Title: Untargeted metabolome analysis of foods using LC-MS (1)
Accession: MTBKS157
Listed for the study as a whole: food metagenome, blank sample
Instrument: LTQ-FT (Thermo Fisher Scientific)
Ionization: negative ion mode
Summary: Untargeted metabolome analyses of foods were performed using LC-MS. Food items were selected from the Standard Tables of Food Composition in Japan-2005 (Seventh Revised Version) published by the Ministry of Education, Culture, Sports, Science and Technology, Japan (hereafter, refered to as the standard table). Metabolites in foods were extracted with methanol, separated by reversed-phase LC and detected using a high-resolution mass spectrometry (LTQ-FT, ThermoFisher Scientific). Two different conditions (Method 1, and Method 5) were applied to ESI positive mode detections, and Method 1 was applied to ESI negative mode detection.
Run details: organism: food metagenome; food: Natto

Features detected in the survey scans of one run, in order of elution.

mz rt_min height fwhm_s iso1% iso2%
741.317 12.31 1.2e5 17 30 -
203.104 12.34 1.9e5 17 9 -
707.272 12.34 1.1e5 12 25 -
318.131 12.34 6.5e4 14 - -
545.220 12.34 6.4e4 12 19 -
453.173 12.37 2.3e5 12 14 -
957.342 12.37 6.5e4 12 54 -
424.194 12.41 1.1e5 14 22 -
590.220 12.41 6.1e4 10 37 -
483.147 12.41 5.7e4 14 - -
690.564 12.45 5.6e4 19 - -
597.264 12.48 1.2e5 14 21 -
686.215 12.48 1.1e5 14 24 -
244.130 12.54 2.7e5 7 12 -
465.220 12.54 1.1e5 11 19 -
516.268 12.54 1.0e5 15 24 -
441.210 12.54 9.5e4 13 18 -
316.115 12.54 7.6e4 13 17 -
243.099 12.54 6.9e4 11 - -
586.247 12.57 1.5e5 13 25 -
365.109 12.57 1.0e5 23 18 -
752.259 12.57 8.7e4 15 23 -
748.299 12.60 2.8e5 11 23 8
774.364 12.60 2.7e5 11 26 8
543.290 12.60 9.4e4 11 18 -
907.317 12.60 6.8e4 9 36 -
613.852 12.60 6.1e4 11 - -
404.131 12.63 1.1e5 13 14 -
659.264 12.63 7.1e4 13 27 -
534.268 12.63 5.9e4 11 26 -
601.139 12.67 7.5e4 25 22 -
463.168 12.67 7.3e4 11 17 -
389.168 12.67 5.8e4 13 - -
444.246 12.69 1.2e5 13 20 -
773.307 12.69 8.6e4 11 23 -
519.258 12.69 6.2e4 9 22 19
753.231 12.69 6.0e4 14 26 -
217.119 12.72 1.5e5 5 16 -
647.217 12.72 5.8e4 10 21 -
792.290 12.72 5.6e4 10 26 -
589.284 12.75 3.0e5 12 26 -
703.254 12.75 8.8e4 22 29 24
288.120 12.75 7.2e4 12 16 -
217.119 12.78 2.8e5 7 8 -
559.236 12.78 1.1e5 12 19 -
499.216 12.81 3.0e5 14 19 -
435.246 12.81 6.2e4 7 - -
488.200 12.84 2.0e5 10 23 -
354.142 12.84 8.6e4 12 17 -
685.280 12.84 7.5e4 19 27 -
764.370 12.86 2.0e5 12 31 7
231.099 12.86 1.8e5 10 7 -
735.267 12.86 1.8e5 10 25 6
301.152 12.86 9.2e4 12 - -
805.322 12.86 6.1e4 10 26 -
588.300 12.89 7.9e4 14 25 -
592.211 12.89 6.4e4 12 21 -
774.291 12.92 1.9e5 13 29 14
665.227 12.92 1.0e5 17 26 -
998.443 12.92 9.6e4 9 35 -
683.225 12.92 6.8e4 17 25 -
387.225 12.92 6.6e4 10 23 -
812.331 12.95 7.2e4 9 29 -
446.189 12.95 7.1e4 12 24 -
433.158 12.98 1.0e5 10 18 -
587.232 13.01 1.9e5 14 24 -
359.157 13.01 1.2e5 10 - -
760.276 13.01 1.2e5 8 28 11
602.243 13.01 6.7e4 12 25 -
676.279 13.01 5.7e4 8 - -
691.278 13.01 5.6e4 12 39 -
361.173 13.03 1.1e5 10 - -
744.341 13.03 1.0e5 9 30 -
817.370 13.03 1.0e5 17 28 -
286.141 13.03 8.3e4 10 - -
357.251 13.03 7.0e4 8 - -
690.583 13.03 6.2e4 19 - -
613.849 13.03 5.9e4 10 - -
337.078 13.03 5.7e4 14 - -
533.174 13.06 2.8e5 11 19 -
851.329 13.06 1.6e5 10 38 10
796.336 13.09 1.1e5 11 25 -
389.168 13.09 9.1e4 14 18 -
292.167 13.09 6.8e4 11 - -
372.189 13.09 6.5e4 11 - -
416.179 13.12 1.1e5 18 17 -
776.258 13.12 6.3e4 11 32 -
651.199 13.15 1.4e5 9 21 -
841.283 13.18 8.9e4 10 41 -
556.238 13.18 6.6e4 10 27 -
519.188 13.21 2.2e5 10 18 -
337.114 13.21 1.8e5 10 12 -
575.232 13.21 1.3e5 15 24 -
428.179 13.21 1.3e5 12 18 -
699.368 13.21 8.2e4 22 32 -
675.235 13.21 7.0e4 8 - -
818.305 13.21 6.2e4 10 35 -
245.114 13.23 2.9e5 5 16 -
314.136 13.23 2.0e5 10 14 -
764.297 13.23 1.3e5 8 26 -
302.136 13.23 5.8e4 29 - -
243.062 13.23 5.8e4 8 - -
652.257 13.23 5.7e4 8 - -
749.283 13.26 1.3e5 6 26 -
583.236 13.26 1.3e5 8 28 -
691.278 13.26 6.4e4 6 - -
500.200 13.29 2.2e5 8 21 -
1137.532 13.29 1.5e5 8 53 -
531.242 13.29 1.2e5 8 - -
467.226 13.29 9.2e4 8 - -
618.238 13.29 6.7e4 6 - -
332.146 13.31 7.2e4 11 - -
372.189 13.31 5.6e4 8 - -
373.173 13.34 2.9e5 6 12 -
555.241 13.34 2.3e5 4 - -
662.264 13.34 2.2e5 6 - -
244.130 13.34 1.9e5 7 - -
643.269 13.34 1.7e5 6 23 -
582.252 13.34 1.2e5 6 - -
357.178 13.34 8.7e4 6 - -
403.184 13.34 7.6e4 9 - -
542.222 13.34 7.5e4 6 - -
430.231 13.34 7.2e4 6 - -
329.183 13.34 6.6e4 7 - -
480.174 13.34 6.4e4 6 - -
757.301 13.34 5.9e4 4 - -
259.130 13.36 1.4e5 4 29 -
501.232 13.36 1.3e5 9 37 -
318.167 13.36 1.2e5 9 15 -
343.199 13.36 1.0e5 7 - -
596.267 13.36 9.8e4 6 - -
644.253 13.36 9.4e4 10 27 -
304.151 13.36 9.1e4 7 - -
545.222 13.36 9.0e4 7 - -
924.480 13.36 8.7e4 6 - -
430.194 13.36 7.3e4 14 23 -
460.205 13.36 7.0e4 10 - -
274.141 13.36 6.7e4 7 - -
386.204 13.36 6.1e4 7 - -
569.257 13.36 6.1e4 4 - -
429.210 13.36 5.7e4 7 - -
346.162 13.36 5.6e4 9 - -
475.205 13.39 2.8e5 7 19 -
231.135 13.39 1.9e5 6 - -
623.316 13.39 1.8e5 12 33 -
288.157 13.39 1.6e5 9 13 -
655.305 13.39 1.5e5 12 28 -
302.172 13.39 1.4e5 7 - -
416.215 13.39 1.1e5 9 22 -
502.216 13.39 9.9e4 7 - -
474.221 13.39 8.1e4 10 20 -
690.556 13.39 6.8e4 14 - -
458.226 13.39 5.7e4 9 - -
589.248 13.39 5.7e4 14 - -
360.178 13.41 1.3e5 6 - -
488.200 13.41 9.6e4 27 16 -
444.210 13.41 9.2e4 9 23 -
433.194 13.41 8.8e4 12 20 -
517.227 13.41 8.4e4 11 20 32
330.167 13.41 7.5e4 9 - -
531.206 13.41 7.0e4 14 42 -
417.199 13.41 6.9e4 11 - -
613.830 13.41 6.6e4 12 - -
445.194 13.41 5.7e4 11 - -
536.173 13.43 8.0e4 11 - -
415.220 13.43 7.0e4 9 18 34
541.263 13.43 6.4e4 7 - -
613.852 13.43 6.3e4 10 - -
654.310 13.46 1.7e5 19 - -
807.317 13.46 9.4e4 15 38 -
782.369 13.46 8.8e4 22 - -
690.569 13.46 7.6e4 16 - -
690.583 13.46 6.8e4 28 - -
549.088 13.46 5.7e4 12 - -
360.178 13.49 2.0e5 12 17 -
587.280 13.49 8.6e4 24 21 -
385.209 13.49 7.9e4 14 - -
316.152 13.49 6.5e4 20 - -
585.215 13.52 2.1e5 11 25 -
653.288 13.52 8.1e4 11 - -
613.858 13.52 6.2e4 23 - -
570.290 13.55 6.7e4 39 33 -
532.226 13.58 2.2e5 26 21 -
690.594 13.61 6.3e4 22 - -
796.273 13.61 5.8e4 19 39 -
698.264 13.65 1.1e5 23 28 -
613.867 13.65 6.1e4 19 - -
607.173 13.76 2.0e5 19 21 4
490.198 13.90 6.2e4 39 - -
677.178 13.94 1.0e5 21 25 -
286.177 14.04 1.9e5 11 13 -
813.278 14.04 9.2e4 19 34 -
309.109 14.06 2.1e5 10 13 -
316.188 14.06 1.1e5 14 20 -
330.167 14.06 7.6e4 10 23 -
906.433 14.06 5.9e4 63 46 -
357.214 14.09 2.8e5 12 20 -
215.140 14.09 1.4e5 7 - -
437.168 14.09 8.5e4 21 - -
690.580 14.12 6.0e4 15 - -
302.172 14.12 5.7e4 12 - -
231.099 14.15 2.1e5 10 - -
719.309 14.15 2.0e5 14 30 10
265.120 14.15 6.4e4 16 - -
557.331 14.18 1.6e5 18 31 -
330.167 14.21 9.4e4 15 - -
557.257 14.21 6.9e4 20 27 -
379.162 14.27 1.4e5 30 19 -
778.374 14.27 7.7e4 65 - -
231.099 14.30 2.7e5 23 10 -
358.199 14.30 6.7e4 9 18 -
454.267 14.33 2.6e5 41 23 -
465.163 14.33 8.6e4 79 - -
958.437 14.36 1.0e5 54 - -
517.227 14.36 9.5e4 56 - -
574.293 14.40 8.4e4 69 - -
735.268 14.49 2.3e5 37 26 7
601.130 14.52 2.0e5 46 19 -
763.263 14.94 7.6e4 51 - -
259.094 15.01 8.1e4 56 - -
691.214 15.08 1.8e5 68 - -
550.171 15.12 9.0e4 279 - -
528.158 15.22 6.9e4 76 - -
503.162 15.48 2.1e5 283 - -
633.189 15.67 7.5e4 38 19 -
681.210 15.70 9.9e4 31 23 -
621.189 16.45 1.2e5 130 - -
843.264 16.45 6.6e4 41 33 8
607.173 16.80 1.1e5 62 21 -
601.129 17.10 2.9e5 79 17 3
721.289 17.68 8.1e4 38 25 -
711.221 18.29 7.7e4 283 25 -
286.189 18.53 1.5e5 11 9 -
790.358 18.53 1.0e5 11 28 6
403.147 18.64 1.2e5 11 12 -
453.173 18.72 1.7e5 8 - -
337.114 18.72 1.7e5 9 11 -
716.287 18.72 7.0e4 9 - -
510.232 18.72 5.6e4 8 - -
555.241 18.75 1.5e5 5 19 -
582.252 18.75 8.0e4 7 - -
589.284 18.75 7.5e4 8 - -
244.130 18.78 1.6e5 7 10 -
476.273 18.78 1.3e5 4 - -
494.273 18.78 9.4e4 9 - -
596.267 18.78 8.4e4 6 - -
318.167 18.80 1.1e5 7 - -
373.173 18.80 1.1e5 9 19 -
655.342 18.80 9.8e4 7 30 -
304.152 18.80 9.3e4 7 17 -
274.141 18.80 9.2e4 7 - -
301.152 18.80 7.8e4 11 - -
690.570 18.80 7.4e4 12 - -
613.840 18.80 6.8e4 9 - -
614.745 18.80 6.4e4 24 - -
490.289 18.80 6.0e4 6 - -
517.299 18.80 5.7e4 6 - -
430.231 18.80 5.6e4 9 - -
461.189 18.82 3.0e5 6 15 -
245.114 18.82 2.1e5 7 9 -
302.172 18.82 1.6e5 7 - -
343.199 18.82 1.4e5 9 12 -
536.173 18.82 1.4e5 6 - -
429.210 18.82 1.3e5 8 13 -
545.222 18.82 1.2e5 8 25 -
501.232 18.82 1.2e5 9 32 -
488.200 18.82 8.5e4 8 - -
843.105 18.82 7.3e4 26 - -
964.836 18.82 7.2e4 24 - -
288.156 18.82 7.2e4 9 - -
345.178 18.82 6.9e4 9 - -
616.246 18.82 6.9e4 9 - -
962.256 18.82 6.7e4 24 - -
546.242 18.82 6.4e4 6 - -
562.956 18.82 6.1e4 24 - -
662.264 18.82 6.1e4 9 27 -
967.431 18.82 5.8e4 22 - -
612.651 18.82 5.8e4 24 - -
643.269 18.85 1.9e5 8 26 -
259.130 18.85 1.3e5 6 - -
243.062 18.85 1.0e5 6 - -
460.205 18.85 8.3e4 11 20 -
587.268 18.85 6.9e4 11 - -
690.559 18.85 6.7e4 9 - -
424.136 18.85 6.5e4 7 - -
740.369 18.85 6.4e4 8 33 -
613.831 18.85 6.2e4 17 58 -
517.720 18.85 5.7e4 24 - -
447.163 18.87 1.6e5 5 - -
715.290 18.87 8.7e4 11 - -
402.200 18.90 1.0e5 10 19 -
1137.532 18.90 9.6e4 8 53 -
644.253 18.93 2.5e5 8 25 -
589.248 18.93 9.7e4 8 24 -
857.413 18.93 7.9e4 8 27 -
583.201 18.93 7.4e4 8 - -
593.306 18.93 6.6e4 8 - -
548.104 18.93 6.0e4 10 26 -
547.237 18.95 7.2e4 10 17 -
541.310 18.98 3.0e5 8 22 -
474.221 18.98 2.0e5 13 20 -
287.161 18.98 1.0e5 10 13 -
668.283 19.01 2.0e5 8 20 -
552.242 19.01 6.7e4 19 34 -
556.300 19.01 5.9e4 8 26 -
364.199 19.03 8.6e4 6 - -
219.081 19.03 7.0e4 6 - -
314.172 19.03 6.4e4 10 13 -
249.092 19.06 2.0e5 7 9 -
456.210 19.06 1.8e5 14 14 -
330.204 19.06 1.6e5 8 - -
292.167 19.06 1.0e5 11 19 -
330.167 19.06 9.2e4 8 17 -
542.203 19.09 1.4e5 9 26 -
559.201 19.09 5.9e4 11 21 -
796.273 19.12 9.0e4 11 29 -
536.173 19.12 5.8e4 11 22 -
430.194 19.15 2.3e5 21 17 -
623.315 19.15 1.7e5 11 23 -
362.051 19.15 6.0e4 9 - -
257.078 19.15 5.9e4 11 10 -
293.114 19.18 6.5e4 23 13 -
454.267 19.21 6.0e4 23 23 -
503.162 19.25 1.1e5 20 17 -
549.168 19.27 2.3e5 22 - -
573.289 19.27 1.4e5 29 - -
330.204 19.30 2.4e5 15 14 -
282.084 19.30 1.8e5 5 - -
517.227 19.33 1.8e5 17 18 -
267.073 19.39 8.3e4 6 - -
783.304 19.42 2.4e5 12 24 6
825.314 19.42 1.4e5 12 33 6
786.254 19.42 1.2e5 22 28 8
500.212 19.42 8.6e4 20 19 -
613.296 19.42 8.4e4 18 30 -
328.090 19.42 8.0e4 14 - -
484.217 19.42 7.8e4 20 - -
810.314 19.42 7.7e4 12 36 -
746.251 19.42 7.6e4 12 25 -
767.309 19.46 2.3e5 12 23 -
824.330 19.46 9.5e4 14 - -
542.222 19.46 6.2e4 18 23 -
896.388 19.46 5.9e4 14 41 -
1101.340 19.53 2.6e5 11 43 11
469.133 19.56 2.5e5 13 17 -
752.298 19.56 1.4e5 15 29 6
768.293 19.56 1.1e5 15 27 10
1086.329 19.56 1.0e5 11 39 -
809.319 19.56 6.0e4 17 19 14
454.122 19.60 1.6e5 13 18 -
803.235 19.60 1.1e5 11 27 -
722.203 19.60 7.8e4 13 29 -
771.243 19.64 1.1e5 16 27 6
690.210 19.67 9.1e4 18 24 8
572.115 19.67 8.8e4 14 15 -
433.194 19.73 1.9e5 18 19 -
671.301 19.76 2.9e5 18 23 4
231.099 19.76 1.0e5 7 - -
474.184 19.86 1.1e5 16 21 -
283.069 19.86 6.8e4 18 10 -
621.189 19.86 5.7e4 20 29 -
231.099 19.89 1.6e5 13 7 -
735.268 19.89 8.2e4 18 28 8
330.204 20.03 1.2e5 28 - -
531.206 20.07 6.8e4 16 19 -
330.204 20.13 1.4e5 10 - -
458.226 20.20 9.9e4 32 18 -
443.226 20.27 8.6e4 16 16 -
799.360 20.37 1.9e5 20 33 7
330.204 20.37 1.4e5 16 - -
833.438 20.37 1.4e5 14 32 8
372.189 20.37 8.4e4 20 18 -
920.385 20.40 9.0e4 20 34 14
549.088 20.47 2.0e5 29 18 -
327.168 20.53 7.9e4 23 14 -
287.161 20.53 6.0e4 17 15 -
444.210 20.56 2.0e5 19 17 -
727.374 20.65 2.4e5 19 25 6
330.204 20.65 1.6e5 13 15 -
721.289 20.65 8.1e4 93 - -
417.199 20.71 5.9e4 20 22 -
259.094 20.77 5.9e4 24 11 -
488.200 21.11 2.8e5 20 16 1
330.204 21.20 1.3e5 12 - -
475.205 21.20 9.0e4 34 18 -
287.161 21.27 8.4e4 16 14 -
727.374 21.34 2.5e5 22 25 4
417.163 21.41 6.9e4 23 20 -
330.204 21.44 1.5e5 21 - -
600.311 21.47 1.5e5 23 23 4
278.115 21.51 1.7e5 20 13 -
782.284 21.51 6.6e4 23 36 8
444.210 21.58 9.2e4 23 18 -
258.146 21.62 8.8e4 128 - -
330.204 21.65 1.2e5 30 - -
344.183 21.83 6.5e4 24 16 -
266.090 21.83 6.2e4 20 8 -
595.142 21.86 8.4e4 22 23 -
572.115 21.90 1.1e5 26 19 -
543.279 21.90 7.0e4 24 26 -
